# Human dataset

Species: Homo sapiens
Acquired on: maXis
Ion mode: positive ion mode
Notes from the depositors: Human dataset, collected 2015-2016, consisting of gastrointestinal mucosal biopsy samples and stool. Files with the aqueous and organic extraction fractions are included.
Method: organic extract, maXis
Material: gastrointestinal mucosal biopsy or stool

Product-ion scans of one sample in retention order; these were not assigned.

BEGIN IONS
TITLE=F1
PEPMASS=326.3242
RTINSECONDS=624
326.3240 100
256.2493 51
257.2503 18
243.8715 12
95.0803 8
285.2573 7
215.8784 7
303.2707 7
116.0997 7
228.8896 6
245.8715 6
133.0999 5
235.8951 5
276.8617 5
END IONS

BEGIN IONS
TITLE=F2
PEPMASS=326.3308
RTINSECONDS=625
326.3311 100
256.2545 42
285.2701 13
116.1026 9
102.0852 7
158.1517 7
186.2108 7
257.2601 6
210.8786 6
303.9904 5
256.1107 5
163.1392 4
149.0177 4
114.0835 4
END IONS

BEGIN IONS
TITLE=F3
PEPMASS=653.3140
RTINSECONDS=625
653.3149 100
637.3152 8
597.2557 8
367.1922 7
353.1748 6
311.1271 6
447.1532 5
385.1999 5
283.1388 4
581.2576 4
312.1319 4
255.0679 4
281.1228 3
184.0681 3
END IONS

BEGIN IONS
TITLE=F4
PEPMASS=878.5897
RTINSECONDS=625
264.2596 100
536.4862 65
518.4752 56
184.0669 45
537.4913 27
252.2595 19
506.4753 17
519.4796 16
282.2692 15
265.2642 14
507.4740 11
520.4872 10
272.2477 7
211.1974 7
END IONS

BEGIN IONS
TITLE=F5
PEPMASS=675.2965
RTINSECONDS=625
675.2956 100
184.0668 39
643.2742 8
619.2333 4
658.2830 3
644.2720 3
317.1539 3
645.2805 3
620.2329 3
367.1927 3
655.3229 3
185.0672 2
657.2886 2
565.5428 2
END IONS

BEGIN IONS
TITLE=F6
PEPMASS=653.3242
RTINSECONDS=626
653.3231 100
597.2634 14
367.1960 11
255.0739 6
447.1623 6
161.0329 4
311.1326 4
337.1888 4
312.1452 4
541.2020 4
184.0669 4
293.1205 4
385.2086 3
149.0294 3
END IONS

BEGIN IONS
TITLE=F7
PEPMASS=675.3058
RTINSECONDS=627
675.3050 100
184.0694 45
367.1990 7
643.2790 3
377.1777 3
264.2709 3
407.1846 3
478.3488 2
655.3308 2
389.0725 2
619.2424 2
185.0767 2
620.2345 2
124.9966 2
END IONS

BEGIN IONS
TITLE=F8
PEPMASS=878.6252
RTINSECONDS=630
264.2709 100
536.5069 54
518.4953 42
184.0756 33
252.2714 24
537.5120 22
282.2812 22
506.4948 17
520.5162 13
519.5012 12
860.6295 12
265.2726 11
272.2616 9
451.3748 8
END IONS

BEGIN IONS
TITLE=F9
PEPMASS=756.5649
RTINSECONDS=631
756.5643 100
184.0752 33
185.0765 5
615.5065 4
367.2502 3
124.9999 3
277.2206 3
151.1113 3
617.5038 3
583.5230 3
197.1345 3
95.0868 3
753.5940 3
339.2887 2
END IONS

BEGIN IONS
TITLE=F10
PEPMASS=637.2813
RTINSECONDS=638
637.2809 100
184.0665 25
449.1325 20
581.2222 19
450.1346 11
393.0727 7
147.1120 6
351.1578 5
124.9944 5
369.1679 4
162.0721 4
453.4099 4
215.1348 3
301.1283 3
END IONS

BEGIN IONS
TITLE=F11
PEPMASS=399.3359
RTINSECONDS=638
184.0657 100
115.9597 42
264.2582 33
117.9531 31
311.9340 30
131.9704 30
247.9246 24
270.9724 22
185.0699 22
159.1087 21
105.0609 20
160.9872 19
147.0122 16
249.9223 16
END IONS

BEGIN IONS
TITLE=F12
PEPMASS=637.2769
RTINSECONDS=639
637.2772 100
449.1292 25
581.2155 18
184.0644 9
582.2191 6
271.1921 5
147.1110 4
239.0369 3
450.1339 3
215.1327 3
393.0712 3
269.1173 2
351.1577 2
450.1780 2
END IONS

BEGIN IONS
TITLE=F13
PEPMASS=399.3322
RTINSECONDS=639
184.0652 100
117.9522 51
115.9593 32
264.2552 31
165.1237 22
247.9182 20
135.1061 19
373.9505 15
126.9600 15
201.0114 15
302.1565 14
110.0339 14
334.9330 14
251.1034 14
END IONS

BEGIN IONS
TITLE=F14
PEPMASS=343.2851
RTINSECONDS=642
184.0732 100
264.2688 62
124.9986 21
265.2702 18
185.0745 11
166.0625 9
256.2653 6
94.0684 5
184.1138 5
264.3320 4
98.9825 4
146.1006 4
89.0418 4
95.0856 4
END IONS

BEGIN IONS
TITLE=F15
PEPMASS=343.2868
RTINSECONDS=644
184.0733 100
264.2681 77
124.9996 29
265.2726 24
185.0754 8
256.2612 7
98.9843 5
166.0643 4
257.2628 3
72.0853 3
95.0846 3
212.1618 2
198.2202 2
155.9888 2
END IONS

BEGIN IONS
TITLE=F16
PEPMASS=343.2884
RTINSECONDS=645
184.0745 100
264.2698 68
265.2731 23
125.0005 20
98.9833 4
185.0769 4
256.2661 4
166.0643 4
266.2800 3
96.0798 3
91.0521 2
END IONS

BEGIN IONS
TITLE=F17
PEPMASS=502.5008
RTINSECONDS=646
264.2692 100
265.2762 21
264.3174 13
95.0742 12
462.0678 12
185.1317 11
258.0071 11
179.0005 10
291.1136 10
184.0735 10
220.0391 9
300.1636 9
206.0491 9
345.0431 9
END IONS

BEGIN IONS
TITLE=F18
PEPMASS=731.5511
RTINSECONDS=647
184.0778 100
521.2769 24
523.2739 16
502.5117 12
185.0807 10
520.5231 8
522.2784 6
264.2748 5
125.0017 4
470.3014 4
258.0073 4
462.2045 4
471.7914 4
104.1088 3
END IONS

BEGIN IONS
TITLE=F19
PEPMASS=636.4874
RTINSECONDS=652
184.0708 100
636.4855 19
104.1058 13
453.4203 8
124.9983 8
618.4750 7
258.1052 6
265.2698 5
454.4309 5
264.2668 5
185.0707 4
388.2403 3
97.0265 3
162.0744 3
END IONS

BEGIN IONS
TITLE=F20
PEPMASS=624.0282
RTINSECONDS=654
622.0233 100
539.9999 11
477.9846 5
558.0098 5
475.9889 4
624.0278 3
393.9652 3
455.9798 3
415.9676 2
END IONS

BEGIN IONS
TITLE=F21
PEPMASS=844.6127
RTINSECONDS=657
184.0742 100
659.6042 40
660.6075 14
661.6130 12
185.0786 9
124.9984 8
662.6270 5
395.3523 4
582.3815 4
842.6784 4
353.2977 4
510.0555 3
321.3154 3
323.3338 3
END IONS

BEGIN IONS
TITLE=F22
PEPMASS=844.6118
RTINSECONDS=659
184.0747 100
659.6026 32
661.6134 17
660.6081 14
397.3677 5
185.0806 4
109.1007 4
784.4725 4
341.3065 3
352.2846 3
339.2937 3
606.5721 3
121.1006 3
410.3551 3
END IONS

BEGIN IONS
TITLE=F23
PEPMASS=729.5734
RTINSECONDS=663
184.0695 100
668.4833 15
146.9779 12
544.4940 12
727.5543 10
669.4850 8
185.0721 7
545.4967 5
726.4873 3
543.4236 3
124.9967 3
667.4160 2
729.5652 2
727.4899 2
END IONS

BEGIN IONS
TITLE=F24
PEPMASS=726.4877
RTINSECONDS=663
184.0689 100
146.9781 34
668.4824 30
544.4929 27
669.4859 14
545.4969 11
726.4868 11
543.4249 9
542.4781 7
521.4435 7
666.4672 7
667.4149 7
522.5095 5
544.4289 4
END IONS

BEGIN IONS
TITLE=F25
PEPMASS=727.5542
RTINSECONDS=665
184.0688 100
668.4818 62
544.4922 52
146.9776 43
727.5537 35
669.4848 26
545.4957 20
542.4761 7
522.5120 7
521.4414 6
543.4230 6
667.4164 6
670.4874 5
185.0724 5
END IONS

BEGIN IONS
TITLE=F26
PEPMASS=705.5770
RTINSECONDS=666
184.0718 100
185.0723 22
124.9965 11
705.5715 4
186.0726 3
104.1040 2
END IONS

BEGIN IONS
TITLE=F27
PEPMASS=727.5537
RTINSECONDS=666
668.4814 100
184.0686 87
544.4918 82
146.9775 62
727.5524 54
669.4844 42
545.4951 27
522.5104 13
670.4885 7
546.4969 6
523.5126 5
542.4756 5
543.4230 5
667.4090 5
END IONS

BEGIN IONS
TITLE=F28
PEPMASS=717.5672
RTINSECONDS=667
184.0685 100
264.2615 37
265.2645 10
252.2604 9
518.4763 8
185.0706 8
282.2719 7
536.4865 7
668.4872 5
506.4777 4
519.4829 3
698.5383 3
266.2707 2
124.9959 2
END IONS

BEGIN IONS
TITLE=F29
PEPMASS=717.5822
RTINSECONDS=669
184.0722 100
264.2666 58
518.4890 15
265.2693 14
252.2663 12
282.2767 9
536.4988 7
185.0750 7
519.4922 4
506.4874 4
520.5047 3
124.9986 3
698.5505 3
717.5844 3
END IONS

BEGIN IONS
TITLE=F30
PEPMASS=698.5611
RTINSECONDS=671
184.0743 100
264.2694 27
265.2713 12
622.0330 11
518.4979 11
564.5631 8
252.2663 6
265.0410 5
357.1973 5
519.5120 5
111.1140 5
234.0569 5
185.0868 5
197.0814 5
END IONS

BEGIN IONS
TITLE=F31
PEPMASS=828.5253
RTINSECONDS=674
184.0711 100
305.9777 24
388.1837 13
687.6218 11
146.9793 10
643.4582 9
489.3488 8
304.0905 8
826.5327 7
306.9809 6
613.3397 6
647.5900 6
307.9850 5
672.4111 5
END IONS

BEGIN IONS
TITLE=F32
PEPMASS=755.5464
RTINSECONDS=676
184.0747 100
146.9826 35
752.5249 18
569.4573 16
693.4532 16
547.4767 13
753.5296 12
570.4625 10
694.4551 8
185.0770 7
548.4800 6
571.4613 4
695.4603 4
186.0806 3
END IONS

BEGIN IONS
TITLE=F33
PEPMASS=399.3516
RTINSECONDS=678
184.0748 100
264.2718 23
117.9597 22
125.0002 20
270.0132 20
242.0126 14
115.9647 12
156.0346 11
212.0389 11
245.9388 10
285.1856 10
375.9701 9
194.0152 9
393.9715 9
END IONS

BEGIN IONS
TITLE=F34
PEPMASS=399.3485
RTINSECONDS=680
184.0737 100
270.0153 21
355.2277 19
264.2685 16
115.9629 16
117.9587 15
258.0031 14
239.1097 12
356.2336 11
166.0615 11
123.1177 11
169.0073 11
294.1617 11
239.9931 11
END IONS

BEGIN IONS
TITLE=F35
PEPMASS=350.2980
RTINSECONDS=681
184.0748 100
264.2725 24
125.0004 22
265.2708 7
185.0801 7
98.9831 6
95.0845 4
266.2825 4
184.1201 4
166.0658 4
250.2572 3
125.0279 3
165.1711 3
280.2738 3
END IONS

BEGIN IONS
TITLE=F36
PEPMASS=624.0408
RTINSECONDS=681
622.0375 100
540.0122 14
477.9963 6
558.0231 5
475.9991 4
393.9759 4
455.9925 3
413.9830 3
624.0413 2
415.9760 2
331.9579 2
END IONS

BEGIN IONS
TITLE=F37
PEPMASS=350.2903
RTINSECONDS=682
184.0709 100
264.2631 36
124.9997 15
185.0744 12
166.0615 9
98.9824 9
265.2683 7
109.1012 5
344.2996 4
127.0035 4
123.1135 3
266.3095 3
104.1041 3
95.0825 3
END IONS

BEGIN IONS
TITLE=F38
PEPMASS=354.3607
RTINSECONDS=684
184.0664 100
354.3618 51
284.2845 23
124.9950 18
264.2586 13
185.0687 10
265.2616 4
230.1391 3
95.0723 3
126.0078 2
285.2916 2
98.9800 2
148.9203 2
END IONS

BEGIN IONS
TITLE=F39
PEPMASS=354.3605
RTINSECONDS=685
184.0664 100
354.3591 78
284.2842 38
264.2606 16
124.9949 16
185.0718 7
285.2864 6
102.0860 4
158.1460 3
200.1916 3
166.0595 3
100.0727 3
266.2721 2
265.2690 2
END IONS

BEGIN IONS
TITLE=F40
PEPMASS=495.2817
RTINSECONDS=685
495.2817 100
137.0454 8
151.1404 7
298.9606 7
286.0263 7
133.0997 6
191.1711 6
112.9936 6
397.0059 6
239.2323 6
184.0650 6
258.8526 6
147.0508 6
144.0628 6
END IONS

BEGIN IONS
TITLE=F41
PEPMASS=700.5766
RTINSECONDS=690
264.2704 100
184.0744 85
265.2731 20
520.5121 16
282.2803 14
252.2688 11
521.5132 6
682.5620 5
502.5006 5
283.2845 4
490.4988 3
683.5690 3
266.2780 2
503.5019 2
END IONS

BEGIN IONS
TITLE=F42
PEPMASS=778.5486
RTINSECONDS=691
146.9839 100
184.0765 90
595.4788 72
778.5479 63
719.4741 43
573.4958 28
720.4769 26
596.4819 23
574.4976 12
597.4860 5
185.0791 5
465.2425 4
721.4836 4
439.2282 4
END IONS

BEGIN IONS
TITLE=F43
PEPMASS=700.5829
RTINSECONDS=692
264.2728 100
184.0762 85
265.2763 18
520.5167 16
282.2831 15
252.2723 11
521.5218 8
502.5059 7
682.5740 5
490.5035 4
283.2859 4
185.0794 3
253.2771 3
125.0014 3
END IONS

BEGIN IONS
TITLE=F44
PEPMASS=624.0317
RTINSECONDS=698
622.0283 100
540.0045 13
477.9869 6
558.0151 4
393.9694 4
475.9917 3
624.0322 3
413.9745 3
455.9859 3
415.9703 2
END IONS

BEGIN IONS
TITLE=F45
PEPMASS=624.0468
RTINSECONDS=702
622.0425 100
540.0166 14
477.9977 6
558.0285 5
393.9791 3
455.9973 3
624.0454 3
476.0028 3
415.9810 2
END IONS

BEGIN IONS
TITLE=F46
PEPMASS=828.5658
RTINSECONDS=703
184.0764 100
146.9844 48
283.0245 36
645.4943 36
828.5622 33
769.4904 31
646.4963 25
549.4943 13
623.5130 12
770.4964 12
388.1921 10
304.0955 9
500.3223 9
688.6402 8
END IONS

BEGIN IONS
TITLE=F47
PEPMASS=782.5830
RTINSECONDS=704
184.0778 100
782.5806 11
185.0791 11
125.0014 4
END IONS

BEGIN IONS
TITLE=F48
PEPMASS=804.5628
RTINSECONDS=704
184.0760 100
146.9833 39
621.4933 37
804.5627 34
745.4880 23
622.4960 12
746.4908 12
599.5115 11
185.0791 4
623.5005 4
600.5165 4
125.0010 3
465.2436 3
263.2397 2
END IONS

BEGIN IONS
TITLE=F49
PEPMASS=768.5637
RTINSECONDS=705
184.0753 100
146.9832 27
583.4758 13
766.5415 9
768.5576 9
707.4707 8
561.4919 6
624.5125 6
185.0796 5
584.4830 5
625.5212 5
708.4719 4
125.0006 3
709.4681 2
END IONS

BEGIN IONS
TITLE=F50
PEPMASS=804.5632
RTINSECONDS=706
184.0759 100
146.9839 64
804.5623 54
621.4947 48
745.4870 37
622.4969 22
599.5128 16
746.4905 16
600.5137 6
623.4994 6
263.2394 4
465.2439 4
185.0797 4
747.4921 3
END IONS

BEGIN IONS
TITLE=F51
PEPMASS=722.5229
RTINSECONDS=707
184.0764 100
359.2632 41
364.2677 12
360.2671 11
185.0783 7
279.2737 6
266.2869 6
131.0876 6
125.0014 5
121.1032 4
201.1674 4
361.2776 3
145.1026 3
581.5025 3
END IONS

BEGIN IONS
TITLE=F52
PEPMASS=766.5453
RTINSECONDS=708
184.0762 100
623.5115 66
146.9840 62
624.5145 48
766.5485 46
583.4790 42
707.4718 36
561.4950 22
625.5208 20
584.4799 19
708.4755 14
562.4987 10
185.0782 9
465.2395 8
END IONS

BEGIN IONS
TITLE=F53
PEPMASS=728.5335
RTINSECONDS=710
184.0765 100
146.9838 46
728.5326 24
545.4626 21
669.4577 16
523.4815 15
670.4603 7
524.4828 7
587.5131 6
546.4665 6
125.0023 5
185.0795 4
588.5150 3
547.4741 2
END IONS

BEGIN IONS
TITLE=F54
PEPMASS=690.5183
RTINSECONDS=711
549.4974 100
550.5009 42
237.2250 11
551.5063 10
280.2675 8
184.0759 7
311.2647 6
239.2408 6
109.1034 5
219.2145 4
552.5045 4
135.1166 3
211.2076 3
95.0874 3
END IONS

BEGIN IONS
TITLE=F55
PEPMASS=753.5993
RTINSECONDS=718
184.0760 100
146.9837 19
694.5236 14
570.5311 12
753.6008 8
571.4793 7
695.4774 6
185.0802 5
571.5327 5
695.5310 4
124.9995 3
549.4999 3
696.4731 3
550.4962 2
END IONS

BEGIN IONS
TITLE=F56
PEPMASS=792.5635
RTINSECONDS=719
184.0765 100
146.9833 76
649.5294 58
609.4942 52
605.5599 41
792.5635 40
733.4877 34
650.5323 31
587.5112 21
610.4974 16
606.5631 11
734.4921 11
651.5335 11
265.2576 10
END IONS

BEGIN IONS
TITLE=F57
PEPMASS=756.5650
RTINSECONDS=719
184.0765 100
146.9835 28
695.4705 17
754.5479 15
571.4774 15
185.0781 9
549.4973 8
572.4828 7
575.5124 7
756.5634 7
696.4771 6
570.5285 4
550.4969 4
753.5986 3
END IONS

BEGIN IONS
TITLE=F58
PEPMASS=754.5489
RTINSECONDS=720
146.9840 100
754.5482 65
184.0764 58
571.4804 55
695.4745 49
549.4968 37
572.4824 21
696.4776 19
550.5013 12
697.4806 7
573.4874 6
439.2315 5
570.5303 4
239.2426 3
END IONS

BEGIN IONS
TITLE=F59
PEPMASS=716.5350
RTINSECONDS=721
575.5129 100
184.0770 43
576.5165 37
577.5217 12
265.2567 7
237.2251 5
311.2646 5
135.1174 5
121.1044 4
185.0811 4
313.2779 3
266.2582 3
239.2432 2
219.2166 2
END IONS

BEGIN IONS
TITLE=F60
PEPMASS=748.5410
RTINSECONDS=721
184.0767 100
359.2635 19
185.0801 16
385.2831 7
360.2663 6
117.0718 6
450.3042 5
279.2733 5
105.0722 5
608.5221 5
361.2808 5
109.1018 5
159.1185 5
173.1369 4
END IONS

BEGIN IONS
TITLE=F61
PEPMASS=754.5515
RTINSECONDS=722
146.9847 100
754.5513 57
571.4813 52
695.4757 49
549.4993 35
184.0767 29
696.4793 19
572.4841 18
550.4999 15
697.4804 5
573.4907 5
439.2352 4
239.2437 3
441.2446 3
END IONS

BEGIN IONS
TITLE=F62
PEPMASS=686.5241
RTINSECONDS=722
337.2810 100
549.4985 40
338.2849 26
350.2538 21
252.2739 14
265.2572 12
109.1030 8
263.2414 8
266.2608 7
239.2451 7
137.1362 7
149.1380 7
339.2876 7
546.5042 7
END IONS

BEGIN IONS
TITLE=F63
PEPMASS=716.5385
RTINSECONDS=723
575.5164 100
576.5200 43
184.0771 14
577.5231 8
265.2579 5
121.1037 4
109.1024 4
263.2429 4
239.2441 4
306.2867 3
137.1347 3
149.1341 3
237.2265 3
95.0870 3
END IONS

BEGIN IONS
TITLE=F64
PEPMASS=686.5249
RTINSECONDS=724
337.2822 100
549.5021 51
338.2818 48
350.2556 22
109.1034 17
252.2721 14
265.2559 13
311.2636 13
546.5026 10
121.1035 8
545.5015 8
147.1203 8
339.2905 7
547.5096 7
END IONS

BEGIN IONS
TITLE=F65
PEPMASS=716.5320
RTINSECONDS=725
575.5113 100
576.5135 39
577.5170 11
184.0749 6
263.2389 5
239.2399 4
306.2820 4
135.1181 4
313.2768 4
109.1021 4
121.1018 3
123.1178 3
265.2562 3
237.2233 2
END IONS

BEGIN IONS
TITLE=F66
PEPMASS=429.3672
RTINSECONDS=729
165.0889 100
177.0885 20
205.1201 19
191.1037 18
429.3669 15
163.1102 13
149.0941 12
219.1349 10
166.0925 9
137.0927 8
233.1481 8
173.0932 6
175.1108 5
187.1088 5
END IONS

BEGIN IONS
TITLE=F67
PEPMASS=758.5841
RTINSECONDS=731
184.0790 100
758.5816 23
185.0794 22
125.0015 8
186.0803 3
END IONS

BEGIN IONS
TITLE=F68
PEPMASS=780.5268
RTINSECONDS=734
184.0676 100
146.9767 34
780.5273 25
597.4653 24
721.4536 17
575.4835 10
598.4685 8
722.4568 8
185.0702 4
576.4866 4
124.9953 2
599.4719 2
END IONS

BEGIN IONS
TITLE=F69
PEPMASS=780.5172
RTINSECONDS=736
184.0653 100
146.9751 71
597.4590 47
780.5176 44
721.4451 35
575.4783 24
722.4493 16
598.4622 16
576.4810 9
185.0681 5
723.4529 4
599.4669 4
465.2159 3
263.2263 3
END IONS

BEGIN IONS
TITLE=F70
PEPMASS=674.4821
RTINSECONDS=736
311.2441 100
312.2463 23
364.2448 16
533.4666 10
266.2722 9
279.2556 8
280.2537 7
135.1093 6
121.0956 5
237.2115 5
95.0817 5
365.2462 5
534.4688 4
339.2745 4
END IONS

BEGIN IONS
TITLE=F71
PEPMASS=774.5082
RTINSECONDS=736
385.2563 100
184.0647 70
386.2593 28
390.2583 23
107.0797 11
292.2867 11
119.0793 9
391.2634 8
91.0498 8
633.5537 8
185.0691 7
478.3098 7
133.0935 6
305.2719 5
END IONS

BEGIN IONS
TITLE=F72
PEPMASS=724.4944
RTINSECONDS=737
184.0646 100
361.2573 84
364.2440 26
362.2604 24
279.2559 14
185.0679 14
203.1697 11
266.2715 9
583.4816 8
365.2472 6
119.0794 6
121.0952 6
584.4835 6
269.2132 5
END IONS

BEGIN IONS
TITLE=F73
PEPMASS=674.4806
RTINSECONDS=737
311.2439 100
312.2463 22
364.2446 16
279.2551 10
280.2526 7
237.2105 7
266.2726 7
135.1105 6
533.4711 5
365.2469 4
121.0953 4
219.2002 4
107.0801 3
535.4802 3
END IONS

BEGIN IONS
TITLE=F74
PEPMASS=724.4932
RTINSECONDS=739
361.2564 100
184.0643 71
364.2429 29
362.2591 23
279.2545 19
203.1697 13
266.2711 11
185.0672 10
583.4797 8
119.0795 7
269.2137 6
365.2484 6
129.0479 5
105.0639 5
END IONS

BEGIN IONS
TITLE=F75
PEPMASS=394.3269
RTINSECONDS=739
394.3272 100
134.0896 14
323.2433 5
135.0916 2
324.2472 2
322.2361 1
336.2422 1
106.0590 1
374.4283 1
338.2354 1
93.0527 1
121.0934 1
182.0516 1
276.0270 1
END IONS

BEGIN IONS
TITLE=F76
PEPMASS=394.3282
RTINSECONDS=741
394.3281 100
134.0896 18
323.2432 4
322.2363 3
135.0916 2
324.2483 1
249.1033 1
106.0610 1
251.1561 1
251.0931 1
162.9693 1
372.6960 1
221.8786 1
291.1051 1
END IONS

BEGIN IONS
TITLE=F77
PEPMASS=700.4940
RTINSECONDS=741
337.2581 100
338.2612 32
364.2428 21
184.0649 14
311.2434 13
279.2538 10
559.4808 9
563.4740 8
263.2231 7
266.2729 7
109.0946 6
339.2668 5
280.2565 4
123.1105 4
END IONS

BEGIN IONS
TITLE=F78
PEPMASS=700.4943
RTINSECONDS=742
337.2583 100
338.2611 27
364.2440 17
279.2558 10
266.2709 9
311.2428 9
184.0644 8
559.4819 7
563.4742 5
109.0956 5
339.2651 5
306.2639 4
560.4791 4
280.2554 3
END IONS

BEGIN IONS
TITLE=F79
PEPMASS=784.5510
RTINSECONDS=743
184.0670 100
784.5482 17
185.0678 16
124.9937 5
186.0687 2
END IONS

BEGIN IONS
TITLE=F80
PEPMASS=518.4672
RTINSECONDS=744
262.2390 100
263.2401 32
280.2531 23
281.2456 16
250.2404 15
409.9248 13
97.0249 11
264.2433 10
109.1012 10
108.9788 9
361.1400 9
142.0663 9
180.1335 9
184.0657 8
END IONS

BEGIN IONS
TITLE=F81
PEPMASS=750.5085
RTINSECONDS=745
184.0647 100
387.2723 67
361.2570 26
388.2740 21
364.2441 14
185.0676 14
279.2562 10
609.4953 9
362.2615 8
747.5393 7
390.2575 7
385.2572 6
266.2703 6
133.0948 4
END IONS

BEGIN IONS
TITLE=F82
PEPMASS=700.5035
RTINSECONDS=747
337.2622 100
338.2646 20
364.2479 15
279.2586 10
266.2738 6
559.4893 6
311.2468 5
263.2275 4
560.4912 4
339.2693 3
365.2505 3
135.1119 3
121.0975 3
109.0969 3
END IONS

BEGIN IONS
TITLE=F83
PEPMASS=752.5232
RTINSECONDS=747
387.2754 100
361.2605 50
184.0669 29
388.2787 25
364.2481 20
279.2580 15
390.2626 12
613.4934 11
609.5019 11
362.2646 10
266.2718 9
203.1718 9
121.0950 9
119.0809 8
END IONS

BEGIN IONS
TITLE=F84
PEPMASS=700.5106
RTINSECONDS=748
337.2657 100
338.2685 21
364.2513 18
279.2608 11
559.4933 7
266.2777 6
263.2303 5
365.2538 4
109.0978 4
311.2489 4
135.1132 3
560.4978 3
306.2708 3
339.2732 3
END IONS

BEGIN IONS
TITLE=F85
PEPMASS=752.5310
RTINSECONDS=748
387.2797 100
361.2639 90
184.0680 33
362.2678 27
390.2648 25
388.2824 24
364.2508 23
279.2616 17
613.5027 17
609.5062 16
203.1742 15
133.0975 14
119.0816 14
611.5215 11
END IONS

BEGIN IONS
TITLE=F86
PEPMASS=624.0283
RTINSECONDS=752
622.0241 100
540.0007 14
477.9829 8
558.0113 4
475.9883 3
455.9834 3
393.9679 3
624.0259 3
413.9702 3
415.9680 3
541.0070 2
END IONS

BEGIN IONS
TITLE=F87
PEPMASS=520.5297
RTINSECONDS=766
264.2773 100
282.2915 25
252.2803 17
253.2810 16
149.1404 13
463.3120 13
184.0796 12
147.0697 12
265.3072 12
252.3139 12
272.1553 12
183.9800 11
89.9936 11
313.1898 11
END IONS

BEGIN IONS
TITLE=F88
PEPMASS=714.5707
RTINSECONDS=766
577.5424 100
184.0808 51
337.2869 23
239.2457 7
265.2629 7
109.1058 7
308.3083 6
338.2938 6
378.2898 4
578.5485 4
339.3016 4
577.6486 4
135.1221 4
247.2513 3
END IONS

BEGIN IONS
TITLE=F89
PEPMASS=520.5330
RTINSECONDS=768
264.2800 100
282.2926 21
265.2833 18
252.2790 9
256.2783 5
283.2973 5
266.2974 4
253.2853 4
218.8924 3
490.5215 3
365.8288 3
271.1530 3
482.0396 3
164.9676 3
END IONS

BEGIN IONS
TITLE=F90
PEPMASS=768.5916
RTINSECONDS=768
184.0818 100
627.5639 46
341.3209 23
628.5649 22
342.3228 8
629.5696 8
203.1890 5
267.2805 5
119.0898 4
133.1056 4
185.0859 4
109.1042 3
330.2961 3
125.0045 3
END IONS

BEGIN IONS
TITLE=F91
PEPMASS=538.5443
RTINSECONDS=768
264.2816 100
265.2846 20
282.2925 14
252.2802 11
283.2953 3
520.5331 2
END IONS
